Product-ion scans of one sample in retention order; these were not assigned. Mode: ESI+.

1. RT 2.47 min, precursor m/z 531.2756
<Mz>531.276 119.087 397.199 133.063 263.129 307.117 411.178 235.148 122.072 496.371</Mz>
<intensity>1.00 0.34 0.09 0.08 0.06 0.06 0.05 0.05 0.03 0.02</intensity>

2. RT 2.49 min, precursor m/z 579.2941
<Mz>301.140 579.292</Mz>
<intensity>1.00 0.28</intensity>

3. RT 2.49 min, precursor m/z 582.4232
<Mz>300.289 524.370 219.172 184.072 526.170 506.366 526.195</Mz>
<intensity>1.00 0.61 0.05 0.04 0.04 0.03 0.03</intensity>

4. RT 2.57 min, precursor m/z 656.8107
<Mz>639.311 637.306 583.249 656.809 581.241 640.313 654.331 527.182 582.244 525.182</Mz>
<intensity>1.00 0.71 0.40 0.24 0.23 0.14 0.12 0.11 0.10 0.06</intensity>

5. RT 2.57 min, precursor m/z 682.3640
<Mz>682.364 637.302 581.241 525.182</Mz>
<intensity>1.00 0.21 0.10 0.02</intensity>

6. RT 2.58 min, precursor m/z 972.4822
<Mz>637.305 654.332 972.481 581.243 638.312 655.337 525.179</Mz>
<intensity>1.00 0.40 0.26 0.20 0.15 0.05 0.03</intensity>

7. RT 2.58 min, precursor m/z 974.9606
<Mz>637.305 659.288 974.961 654.332 638.310 581.242 660.292 639.305 966.448 655.338</Mz>
<intensity>1.00 0.70 0.61 0.21 0.15 0.15 0.08 0.08 0.04 0.04</intensity>

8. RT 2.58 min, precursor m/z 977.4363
<Mz>659.288 977.438 660.292</Mz>
<intensity>1.00 0.84 0.09</intensity>

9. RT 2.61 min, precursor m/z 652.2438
<Mz>635.294 184.075 579.233 635.374 322.212 523.172 579.264 295.192 643.315</Mz>
<intensity>1.00 0.11 0.09 0.09 0.06 0.04 0.04 0.04 0.03</intensity>

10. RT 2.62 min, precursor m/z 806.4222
<Mz>806.424 637.305 797.912 170.126 770.540 656.296 581.235 660.297 659.298 638.303</Mz>
<intensity>1.00 0.39 0.28 0.13 0.12 0.11 0.10 0.09 0.09 0.09</intensity>

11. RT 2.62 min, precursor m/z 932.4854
<Mz>637.306 654.332 581.244 932.486</Mz>
<intensity>1.00 0.47 0.11 0.09</intensity>

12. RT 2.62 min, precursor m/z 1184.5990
<Mz>531.274 1184.602 548.299 397.201 637.306</Mz>
<intensity>1.00 0.47 0.15 0.06 0.05</intensity>

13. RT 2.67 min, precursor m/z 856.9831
<Mz>659.288 637.306 656.812 654.333 856.975 638.314 581.244 660.291 657.321 639.314</Mz>
<intensity>1.00 0.74 0.33 0.15 0.14 0.12 0.12 0.08 0.07 0.06</intensity>

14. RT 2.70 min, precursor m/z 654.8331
<Mz>637.305 581.242 638.310 525.181 582.248 337.024 393.086 469.118 526.182</Mz>
<intensity>1.00 0.67 0.57 0.21 0.18 0.07 0.07 0.05 0.04</intensity>

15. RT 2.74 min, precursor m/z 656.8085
<Mz>639.309 637.305 583.248 656.809 581.244 640.313 582.247 527.189 654.331 526.185</Mz>
<intensity>1.00 0.34 0.34 0.13 0.12 0.09 0.08 0.07 0.06 0.04</intensity>

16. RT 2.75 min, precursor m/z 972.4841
<Mz>637.305 654.330 972.479 581.243 638.310</Mz>
<intensity>1.00 0.29 0.27 0.13 0.08</intensity>

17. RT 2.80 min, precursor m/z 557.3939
<Mz>557.393 436.325 122.071 548.901 133.086 126.037 177.113</Mz>
<intensity>1.00 0.24 0.18 0.05 0.01 0.01 0.01</intensity>

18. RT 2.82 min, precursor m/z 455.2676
<Mz>321.209 455.267 395.247</Mz>
<intensity>1.00 0.97 0.22</intensity>

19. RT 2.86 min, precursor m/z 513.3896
<Mz>513.387 504.874 453.206 177.113 133.086 89.060 455.270 384.236 496.362 477.244</Mz>
<intensity>1.00 0.43 0.09 0.06 0.06 0.05 0.04 0.04 0.03 0.03</intensity>

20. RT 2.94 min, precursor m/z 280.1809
<Mz>149.023 150.026 206.089 205.086 121.028 122.031</Mz>
<intensity>1.00 0.99 0.18 0.07 0.05 0.04</intensity>

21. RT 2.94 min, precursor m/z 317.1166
<Mz>317.114 256.965 282.251 98.975 59.062 81.072 300.268 282.143 264.233 258.159</Mz>
<intensity>1.00 0.17 0.04 0.02 0.02 0.02 0.01 0.01 0.01 0.01</intensity>

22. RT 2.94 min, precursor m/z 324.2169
<Mz>324.218 149.022 279.163 205.085 307.194 279.097 223.102 223.128 289.254 223.115</Mz>
<intensity>1.00 0.54 0.40 0.19 0.04 0.04 0.03 0.03 0.03 0.03</intensity>

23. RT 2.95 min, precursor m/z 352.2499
<Mz>74.097 279.087 59.062 124.038 149.027 133.102</Mz>
<intensity>1.00 0.19 0.11 0.04 0.03 0.03</intensity>

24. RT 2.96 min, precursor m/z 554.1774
<Mz>371.101 355.069 537.436 223.064 281.052 420.184 266.998 554.171 419.185 327.206</Mz>
<intensity>1.00 0.69 0.39 0.26 0.22 0.19 0.16 0.14 0.12 0.08</intensity>

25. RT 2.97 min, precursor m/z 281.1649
<Mz>151.028 150.027 149.023 281.165 207.092 206.091 205.086 122.033 121.029</Mz>
<intensity>1.00 0.76 0.57 0.24 0.16 0.07 0.05 0.04 0.03</intensity>

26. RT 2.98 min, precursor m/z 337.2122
<Mz>59.062 337.215 279.093 236.133</Mz>
<intensity>1.00 0.64 0.05 0.03</intensity>

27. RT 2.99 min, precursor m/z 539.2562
<Mz>539.258 159.081 477.241 408.300 261.117 479.248 387.249 388.249 133.065 175.019</Mz>
<intensity>1.00 0.23 0.12 0.07 0.07 0.06 0.05 0.04 0.02 0.02</intensity>

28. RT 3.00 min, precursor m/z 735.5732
<Mz>379.287 735.582 675.309 184.072 717.473 367.106</Mz>
<intensity>1.00 0.19 0.09 0.08 0.07 0.05</intensity>

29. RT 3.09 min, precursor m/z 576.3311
<Mz>531.278 576.338 119.086 397.203 411.179 133.065 263.125 243.102</Mz>
<intensity>1.00 0.68 0.24 0.17 0.09 0.08 0.07 0.03</intensity>

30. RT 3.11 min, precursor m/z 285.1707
<Mz>285.170 201.122 155.029 142.084 267.182 59.065 229.103 225.123 213.148 184.079</Mz>
<intensity>1.00 0.42 0.35 0.22 0.09 0.07 0.06 0.06 0.06 0.06</intensity>

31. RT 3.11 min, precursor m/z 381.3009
<Mz>381.299 102.128 363.305 103.130 260.955 209.133 279.215 364.247 363.222 321.204</Mz>
<intensity>1.00 0.18 0.16 0.10 0.04 0.04 0.04 0.04 0.03 0.03</intensity>

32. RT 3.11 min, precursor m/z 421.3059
<Mz>421.311 59.062 326.042 143.117 256.966 338.982 403.355 338.176 363.259 361.164</Mz>
<intensity>1.00 0.22 0.10 0.08 0.08 0.07 0.07 0.07 0.05 0.05</intensity>

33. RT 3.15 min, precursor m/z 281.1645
<Mz>151.028 150.025 149.022 281.165 207.091 206.087 239.150 205.084 122.030 123.035</Mz>
<intensity>1.00 0.86 0.54 0.27 0.19 0.09 0.05 0.04 0.04 0.03</intensity>

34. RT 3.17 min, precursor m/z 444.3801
<Mz>444.380 310.210 59.061 324.231 309.207 323.223 427.390 384.258 185.119 384.241</Mz>
<intensity>1.00 0.36 0.32 0.30 0.13 0.12 0.09 0.08 0.08 0.05</intensity>

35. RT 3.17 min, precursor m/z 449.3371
<Mz>449.337 367.282 59.063 389.261 104.992 315.228 389.279 389.216</Mz>
<intensity>1.00 0.98 0.33 0.22 0.09 0.07 0.06 0.04</intensity>

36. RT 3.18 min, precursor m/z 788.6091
<Mz>788.607 771.584 770.507 443.263 444.271 629.482 184.070 611.477 647.501 752.496</Mz>
<intensity>1.00 0.11 0.08 0.04 0.04 0.03 0.03 0.02 0.02 0.02</intensity>

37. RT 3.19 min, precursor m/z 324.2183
<Mz>149.022 279.157 205.083 307.259 307.182 307.135 289.162 223.101 170.119 265.148</Mz>
<intensity>1.00 0.86 0.45 0.27 0.17 0.15 0.12 0.09 0.08 0.08</intensity>

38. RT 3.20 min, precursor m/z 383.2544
<Mz>323.225 383.253 301.140 365.319 324.227 291.264 365.300</Mz>
<intensity>1.00 0.89 0.09 0.05 0.05 0.04 0.03</intensity>

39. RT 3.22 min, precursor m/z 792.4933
<Mz>792.492 774.561 774.515 486.345 184.073 486.367 633.506 493.391 732.506 448.156</Mz>
<intensity>1.00 0.20 0.12 0.12 0.12 0.09 0.09 0.06 0.05 0.05</intensity>

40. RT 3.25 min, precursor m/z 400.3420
<Mz>291.268 365.304 400.339 273.256 383.318 81.070 121.101 161.133 207.211 147.117</Mz>
<intensity>1.00 0.63 0.61 0.60 0.47 0.07 0.06 0.06 0.06 0.06</intensity>

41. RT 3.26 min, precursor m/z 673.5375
<Mz>329.244 673.534 367.283 613.502</Mz>
<intensity>1.00 0.90 0.18 0.12</intensity>

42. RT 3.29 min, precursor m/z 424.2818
<Mz>323.225 424.284 383.248 237.149 383.278 364.254</Mz>
<intensity>1.00 0.30 0.11 0.10 0.09 0.05</intensity>

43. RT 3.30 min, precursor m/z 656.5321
<Mz>656.531 639.321 639.503 133.085 177.111 583.268 415.256 89.059 357.339 313.315</Mz>
<intensity>1.00 0.34 0.17 0.02 0.02 0.02 0.02 0.01 0.01 0.01</intensity>

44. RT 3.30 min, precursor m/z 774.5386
<Mz>774.529 756.513 184.068 714.504 757.585 597.507 716.481 714.466 615.505 757.559</Mz>
<intensity>1.00 0.23 0.08 0.08 0.04 0.04 0.04 0.03 0.03 0.03</intensity>

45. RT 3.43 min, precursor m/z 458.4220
<Mz>458.428 88.112 441.327 398.294 315.176 423.377 423.357 423.305 441.309 424.240</Mz>
<intensity>1.00 0.89 0.46 0.15 0.13 0.12 0.12 0.08 0.07 0.06</intensity>

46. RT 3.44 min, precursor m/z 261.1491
<Mz>98.976 158.994 160.041 201.071 140.001 201.015 191.171 99.978 159.035 159.027</Mz>
<intensity>1.00 0.38 0.29 0.26 0.21 0.17 0.17 0.17 0.11 0.06</intensity>

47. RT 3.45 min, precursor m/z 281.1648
<Mz>151.027 150.026 149.023 281.164 207.090 206.086 122.030 123.032 121.033</Mz>
<intensity>1.00 0.78 0.53 0.34 0.22 0.13 0.04 0.03 0.03</intensity>

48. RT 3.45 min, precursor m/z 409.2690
<Mz>392.288 349.242 149.022 150.025 280.160 167.035 279.156 317.279 136.044 168.037</Mz>
<intensity>1.00 0.94 0.89 0.38 0.13 0.13 0.12 0.11 0.10 0.09</intensity>

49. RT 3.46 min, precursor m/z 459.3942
<Mz>459.397 301.143 59.062 88.111 442.302 424.361 399.316 89.114 69.047 424.389</Mz>
<intensity>1.00 0.56 0.39 0.30 0.20 0.18 0.12 0.12 0.11 0.11</intensity>

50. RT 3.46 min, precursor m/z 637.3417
<Mz>581.247 628.955 133.086 353.188 525.181 393.087 177.113 635.399 341.338 221.144</Mz>
<intensity>1.00 1.00 0.22 0.21 0.18 0.17 0.16 0.15 0.13 0.13</intensity>

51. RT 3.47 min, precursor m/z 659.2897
<Mz>659.290 650.966 133.085 221.139 177.112 524.815 89.058 657.389 341.342 385.370</Mz>
<intensity>1.00 0.21 0.07 0.04 0.03 0.03 0.02 0.02 0.02 0.02</intensity>

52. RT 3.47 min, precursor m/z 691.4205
<Mz>413.266 691.419 301.139</Mz>
<intensity>1.00 0.37 0.33</intensity>

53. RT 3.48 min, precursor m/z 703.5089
<Mz>703.502 301.138 425.326 694.999 662.303 643.352 184.071 133.085 662.270 184.088</Mz>
<intensity>1.00 0.13 0.07 0.05 0.05 0.05 0.04 0.03 0.02 0.02</intensity>

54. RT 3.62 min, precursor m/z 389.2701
<Mz>149.022 372.316 129.054 167.033 130.058 147.064 260.199 111.041 242.179 372.233</Mz>
<intensity>1.00 0.61 0.22 0.18 0.13 0.10 0.10 0.08 0.07 0.07</intensity>

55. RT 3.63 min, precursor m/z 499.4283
<Mz>499.426 59.062 373.970 481.257 441.335 439.216 439.267 413.275 295.189 301.129</Mz>
<intensity>1.00 0.16 0.06 0.04 0.04 0.04 0.03 0.03 0.02 0.02</intensity>

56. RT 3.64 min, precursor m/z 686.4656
<Mz>391.283 279.160 149.022 669.507 205.085 167.034 261.148 545.418 408.313</Mz>
<intensity>1.00 0.38 0.31 0.10 0.09 0.08 0.04 0.03 0.03</intensity>

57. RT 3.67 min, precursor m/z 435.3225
<Mz>435.324 59.063 375.256 352.206 418.247 400.333 381.310 361.178 362.185 88.113</Mz>
<intensity>1.00 0.37 0.33 0.20 0.17 0.12 0.11 0.09 0.08 0.07</intensity>

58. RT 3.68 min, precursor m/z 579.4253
<Mz>301.142</Mz>
<intensity>1.00</intensity>

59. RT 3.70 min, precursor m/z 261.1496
<Mz>98.974 158.993 140.000 261.148 226.136 99.980 160.001 243.201 159.002 244.127</Mz>
<intensity>1.00 0.33 0.23 0.21 0.20 0.16 0.12 0.10 0.08 0.05</intensity>

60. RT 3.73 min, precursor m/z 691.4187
<Mz>413.266 691.416 301.140</Mz>
<intensity>1.00 0.42 0.33</intensity>

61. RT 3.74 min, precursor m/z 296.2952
<Mz>149.024 279.161 205.087 121.029</Mz>
<intensity>1.00 0.21 0.19 0.03</intensity>

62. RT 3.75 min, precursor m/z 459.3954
<Mz>459.399 59.062 424.366 301.143 442.378 401.337 339.231 163.150 399.296 217.204</Mz>
<intensity>1.00 0.52 0.29 0.14 0.13 0.11 0.03 0.03 0.03 0.03</intensity>

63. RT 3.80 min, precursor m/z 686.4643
<Mz>391.284 149.022 279.159 686.465 167.033 205.085 669.507 261.148</Mz>
<intensity>1.00 0.41 0.35 0.22 0.11 0.11 0.09 0.04</intensity>

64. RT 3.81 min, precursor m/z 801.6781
<Mz>401.341 783.541 642.502 392.291 393.296 184.069 411.246 660.505 765.547 330.308</Mz>
<intensity>1.00 0.17 0.10 0.10 0.08 0.05 0.05 0.05 0.05 0.04</intensity>

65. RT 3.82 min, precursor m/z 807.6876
<Mz>807.684 407.315 789.525 184.071 417.364 749.565 789.570 413.268 415.272 614.482</Mz>
<intensity>1.00 0.96 0.17 0.12 0.06 0.06 0.05 0.05 0.04 0.04</intensity>

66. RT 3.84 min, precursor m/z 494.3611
<Mz>494.360 322.345 340.354 476.345 476.231 477.416 102.128 420.313 309.233 451.305</Mz>
<intensity>1.00 0.24 0.14 0.09 0.09 0.09 0.03 0.02 0.02 0.02</intensity>

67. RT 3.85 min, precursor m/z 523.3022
<Mz>523.301 117.069 312.300 311.299 221.129 132.138 506.404 325.191 463.129 193.100</Mz>
<intensity>1.00 0.40 0.25 0.14 0.11 0.09 0.08 0.07 0.06 0.06</intensity>

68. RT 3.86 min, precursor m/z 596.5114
<Mz>596.511 579.269 579.492 578.405 523.200 413.269 329.310 210.186 59.062 467.130</Mz>
<intensity>1.00 0.27 0.14 0.07 0.05 0.04 0.04 0.03 0.03 0.03</intensity>

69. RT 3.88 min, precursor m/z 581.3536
<Mz>302.144 303.149 301.131 301.157 564.381 59.062 191.161 119.088</Mz>
<intensity>1.00 0.78 0.44 0.44 0.42 0.32 0.12 0.11</intensity>

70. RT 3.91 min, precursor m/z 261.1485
<Mz>98.976 139.998 160.002 159.035 243.159 200.028 208.174 200.056 160.054 158.997</Mz>
<intensity>1.00 0.45 0.32 0.21 0.18 0.17 0.09 0.08 0.07 0.07</intensity>

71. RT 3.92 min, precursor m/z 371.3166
<Mz>371.320 129.054 147.065 259.195 111.043 241.178 101.059 59.062 353.311 71.089</Mz>
<intensity>1.00 0.65 0.26 0.25 0.23 0.21 0.16 0.15 0.13 0.09</intensity>

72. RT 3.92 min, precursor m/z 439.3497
<Mz>439.346 430.833 422.334 296.185 221.149 133.088 398.303 415.256 89.060 149.017</Mz>
<intensity>1.00 0.42 0.18 0.17 0.11 0.11 0.10 0.09 0.09 0.06</intensity>

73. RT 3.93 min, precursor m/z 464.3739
<Mz>464.376 74.097 423.320 447.355 431.077 343.015 341.019 279.147 423.214 447.125</Mz>
<intensity>1.00 0.39 0.29 0.08 0.07 0.06 0.06 0.05 0.03 0.03</intensity>

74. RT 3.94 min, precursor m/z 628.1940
<Mz>371.100 355.068 628.199 223.064 281.051 429.086 445.119 266.999 341.018 593.154</Mz>
<intensity>1.00 0.90 0.68 0.19 0.18 0.18 0.18 0.17 0.14 0.10</intensity>

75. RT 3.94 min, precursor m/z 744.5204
<Mz>744.513 726.504 184.073 727.538 727.579 629.535 561.438 354.373 354.333 685.474</Mz>
<intensity>1.00 0.17 0.14 0.09 0.04 0.02 0.01 0.01 0.01 0.01</intensity>

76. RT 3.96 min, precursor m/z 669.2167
<Mz>669.215 59.062 279.096 413.262 652.311 652.413 596.362 564.929 219.178 279.120</Mz>
<intensity>1.00 0.12 0.10 0.06 0.05 0.03 0.03 0.03 0.03 0.02</intensity>

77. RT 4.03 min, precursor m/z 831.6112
<Mz>413.265 441.333 813.537 184.072</Mz>
<intensity>1.00 0.24 0.06 0.06</intensity>

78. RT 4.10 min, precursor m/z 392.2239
<Mz>149.023 150.026 167.034 168.038 280.163 279.160 71.088 57.073 262.153 113.133</Mz>
<intensity>1.00 0.73 0.19 0.12 0.11 0.07 0.07 0.05 0.04 0.04</intensity>

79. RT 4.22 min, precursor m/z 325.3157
<Mz>88.114 280.159 223.099 150.030 69.070 149.023 206.084 267.164 266.190 127.093</Mz>
<intensity>1.00 0.69 0.67 0.67 0.44 0.35 0.32 0.26 0.24 0.22</intensity>

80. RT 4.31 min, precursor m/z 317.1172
<Mz>317.115 256.964 196.914 88.112 234.089</Mz>
<intensity>1.00 0.22 0.03 0.01 0.01</intensity>

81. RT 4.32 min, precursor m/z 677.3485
<Mz>677.350 59.063 286.170 285.173 536.544 184.072</Mz>
<intensity>1.00 0.08 0.03 0.02 0.01 0.01</intensity>

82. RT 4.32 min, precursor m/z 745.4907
<Mz>219.175 562.458 184.074 728.443 727.510 686.456 686.429 727.529 630.542 416.194</Mz>
<intensity>1.00 0.40 0.36 0.26 0.20 0.15 0.14 0.10 0.09 0.06</intensity>

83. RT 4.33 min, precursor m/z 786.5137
<Mz>184.073 768.553 768.517 601.524 727.429 645.502 627.502 627.486 59.067 550.329</Mz>
<intensity>1.00 0.77 0.36 0.24 0.24 0.20 0.16 0.14 0.13 0.13</intensity>

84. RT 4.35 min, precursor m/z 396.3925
<Mz>396.393 59.062 118.086 118.126 295.198 351.341 379.359 351.349 361.333 354.192</Mz>
<intensity>1.00 0.80 0.20 0.14 0.13 0.13 0.13 0.11 0.09 0.09</intensity>

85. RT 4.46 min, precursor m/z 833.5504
<Mz>833.545 760.449 598.354 704.387 816.516 219.175 815.540 775.587 580.346 163.108</Mz>
<intensity>1.00 0.25 0.14 0.10 0.08 0.06 0.05 0.02 0.02 0.02</intensity>

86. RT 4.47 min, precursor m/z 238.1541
<Mz>238.156 196.137 154.066 84.083 178.116 221.151 179.083 196.119 196.930 193.175</Mz>
<intensity>1.00 0.51 0.34 0.30 0.26 0.20 0.18 0.16 0.14 0.14</intensity>

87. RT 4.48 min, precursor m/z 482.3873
<Mz>177.091 482.389 441.305 283.152 465.367 133.066 441.281 422.326 465.338 465.434</Mz>
<intensity>1.00 0.94 0.59 0.44 0.26 0.22 0.18 0.12 0.09 0.07</intensity>

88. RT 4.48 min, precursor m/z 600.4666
<Mz>600.475 133.084 415.254 177.111 540.301 262.983 582.279 209.082 413.261 475.012</Mz>
<intensity>1.00 0.10 0.09 0.08 0.06 0.06 0.05 0.03 0.02 0.01</intensity>

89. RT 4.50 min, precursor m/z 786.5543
<Mz>786.549 768.554 184.073 627.501 727.431 645.513 601.525</Mz>
<intensity>1.00 0.39 0.11 0.02 0.02 0.01 0.01</intensity>

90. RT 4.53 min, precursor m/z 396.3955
<Mz>59.063 396.395 295.191 338.329 340.325 338.344 336.201</Mz>
<intensity>1.00 0.99 0.05 0.04 0.04 0.04 0.03</intensity>

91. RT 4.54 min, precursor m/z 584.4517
<Mz>177.091 441.316 567.462 315.181 259.155 165.093 371.224 365.313 133.088 227.126</Mz>
<intensity>1.00 0.72 0.52 0.37 0.23 0.18 0.16 0.16 0.13 0.10</intensity>

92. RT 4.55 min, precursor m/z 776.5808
<Mz>776.579 758.567 184.072 617.510 635.516 774.113</Mz>
<intensity>1.00 0.23 0.15 0.02 0.01 0.01</intensity>

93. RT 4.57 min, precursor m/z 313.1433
<Mz>149.023 91.055 313.148 205.087 296.224 212.127 296.198 59.063</Mz>
<intensity>1.00 0.76 0.55 0.34 0.07 0.06 0.05 0.05</intensity>

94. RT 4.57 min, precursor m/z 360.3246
<Mz>360.325 163.075 301.141 105.036 343.147 343.160 88.111 343.217 214.951 258.952</Mz>
<intensity>1.00 0.20 0.10 0.04 0.03 0.02 0.02 0.01 0.01 0.01</intensity>

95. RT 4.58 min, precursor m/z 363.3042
<Mz>363.300 149.026 209.130 346.265 328.250 251.055 242.944 223.151 296.237 280.207</Mz>
<intensity>1.00 0.26 0.23 0.19 0.13 0.11 0.11 0.10 0.09 0.09</intensity>

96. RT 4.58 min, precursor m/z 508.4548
<Mz>508.455 491.431 133.085 239.146 341.337 490.404 88.111 435.171 89.117 407.309</Mz>
<intensity>1.00 0.64 0.11 0.10 0.06 0.06 0.06 0.05 0.04 0.04</intensity>

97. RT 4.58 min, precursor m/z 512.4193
<Mz>512.418 327.208 495.275 495.401 495.243 430.247 411.178 453.211 133.090 104.068</Mz>
<intensity>1.00 0.42 0.28 0.28 0.24 0.21 0.14 0.12 0.11 0.04</intensity>

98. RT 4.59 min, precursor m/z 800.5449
<Mz>782.561 184.072 641.513 659.522 764.517 339.290</Mz>
<intensity>1.00 0.37 0.32 0.14 0.09 0.05</intensity>

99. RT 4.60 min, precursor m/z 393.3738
<Mz>149.022 150.026 151.028 167.032 280.160 168.037 169.038 109.101 281.170 71.087</Mz>
<intensity>1.00 0.85 0.65 0.15 0.14 0.14 0.11 0.10 0.07 0.05</intensity>

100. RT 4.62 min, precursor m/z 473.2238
<Mz>417.158 473.222 147.019 361.095 305.032 165.030 361.195 229.002 147.116</Mz>
<intensity>1.00 0.49 0.11 0.10 0.04 0.04 0.04 0.04 0.04</intensity>

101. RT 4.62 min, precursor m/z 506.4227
<Mz>506.422 88.112 377.089 489.218 321.031 433.164 433.142 88.078 433.246 377.188</Mz>
<intensity>1.00 0.75 0.13 0.13 0.07 0.06 0.05 0.03 0.03 0.03</intensity>

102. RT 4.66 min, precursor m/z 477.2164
<Mz>417.157 335.175 361.096 59.063 279.113 271.203 223.052 305.032 215.142 477.221</Mz>
<intensity>1.00 0.41 0.31 0.27 0.19 0.13 0.11 0.10 0.07 0.06</intensity>

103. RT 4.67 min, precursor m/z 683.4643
<Mz>623.315 511.193 622.314 567.255 510.190 624.439 500.443 566.255 643.294 455.129</Mz>
<intensity>1.00 0.21 0.19 0.16 0.13 0.12 0.08 0.07 0.04 0.04</intensity>

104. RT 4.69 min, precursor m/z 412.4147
<Mz>412.413 394.399 376.393 394.371 394.355 60.046 204.183 121.104 352.236 230.195</Mz>
<intensity>1.00 0.33 0.08 0.05 0.04 0.04 0.03 0.02 0.02 0.02</intensity>

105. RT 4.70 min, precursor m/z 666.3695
<Mz>621.310 666.368 509.185 565.247</Mz>
<intensity>1.00 0.95 0.11 0.09</intensity>

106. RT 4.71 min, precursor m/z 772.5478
<Mz>772.548 754.535 184.073 631.490 713.472 589.474 621.306 613.493</Mz>
<intensity>1.00 0.13 0.13 0.02 0.01 0.01 0.01 0.01</intensity>

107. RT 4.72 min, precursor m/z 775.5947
<Mz>757.554 184.072 185.076 616.499 634.512 734.252</Mz>
<intensity>1.00 0.88 0.13 0.09 0.08 0.04</intensity>

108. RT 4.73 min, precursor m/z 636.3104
<Mz>621.313 495.446 184.075 619.294 509.169 521.463 636.303 271.207</Mz>
<intensity>1.00 0.89 0.45 0.35 0.29 0.16 0.12 0.08</intensity>

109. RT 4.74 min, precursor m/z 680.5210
<Mz>621.311 59.063 509.185 565.249 680.528 622.314 184.074 335.179 453.125 678.198</Mz>
<intensity>1.00 0.38 0.24 0.18 0.07 0.06 0.05 0.04 0.04 0.04</intensity>

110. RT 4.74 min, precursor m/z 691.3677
<Mz>691.360 71.062 413.269 184.075 301.143 69.048 550.463 689.187 673.526 576.497</Mz>
<intensity>1.00 0.14 0.06 0.04 0.02 0.01 0.01 0.01 0.01 0.01</intensity>

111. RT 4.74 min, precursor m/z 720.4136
<Mz>720.414 184.073 621.316 100.113 702.563 185.079 605.548 702.514 442.301 99.090</Mz>
<intensity>1.00 0.19 0.07 0.07 0.04 0.02 0.01 0.01 0.01 0.01</intensity>

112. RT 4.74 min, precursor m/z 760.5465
<Mz>760.552 742.539 601.518 184.073 719.282 619.520 339.293</Mz>
<intensity>1.00 0.56 0.41 0.13 0.06 0.03 0.02</intensity>

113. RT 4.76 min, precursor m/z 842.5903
<Mz>842.589 824.578 184.073 808.586 806.583 522.348 683.511 701.544</Mz>
<intensity>1.00 0.13 0.12 0.01 0.01 0.01 0.01 0.01</intensity>

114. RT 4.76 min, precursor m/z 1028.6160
<Mz>621.310 638.338 1028.613 565.249 509.182</Mz>
<intensity>1.00 0.33 0.11 0.10 0.06</intensity>

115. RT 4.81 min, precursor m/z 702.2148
<Mz>702.211 184.073 371.102 355.071 445.120 429.090 644.296 341.018 643.291 281.051</Mz>
<intensity>1.00 0.76 0.41 0.39 0.31 0.30 0.21 0.17 0.12 0.12</intensity>

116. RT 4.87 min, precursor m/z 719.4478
<Mz>441.298 719.454 301.142 184.073 465.345 701.562</Mz>
<intensity>1.00 0.51 0.32 0.22 0.09 0.07</intensity>

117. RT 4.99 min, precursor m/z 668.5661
<Mz>668.569 627.312 623.318 273.242 633.521 623.291 449.362 59.064 141.160 246.240</Mz>
<intensity>1.00 0.09 0.06 0.03 0.02 0.02 0.02 0.02 0.02 0.01</intensity>

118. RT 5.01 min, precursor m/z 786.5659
<Mz>786.562 728.521 768.550 184.073 627.529 645.543 751.510 363.292 603.508 769.498</Mz>
<intensity>1.00 0.29 0.20 0.11 0.08 0.07 0.03 0.02 0.02 0.02</intensity>

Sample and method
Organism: Homo sapiens
Strain: HuH-7_Lok
Dose: 200 µM oleate for 24 h
Material: HuH-7_Lok liver cell line cells
Treatment: BSA-oleate
Genotype: vector control
Medium: delipidated serum DMEM
Project: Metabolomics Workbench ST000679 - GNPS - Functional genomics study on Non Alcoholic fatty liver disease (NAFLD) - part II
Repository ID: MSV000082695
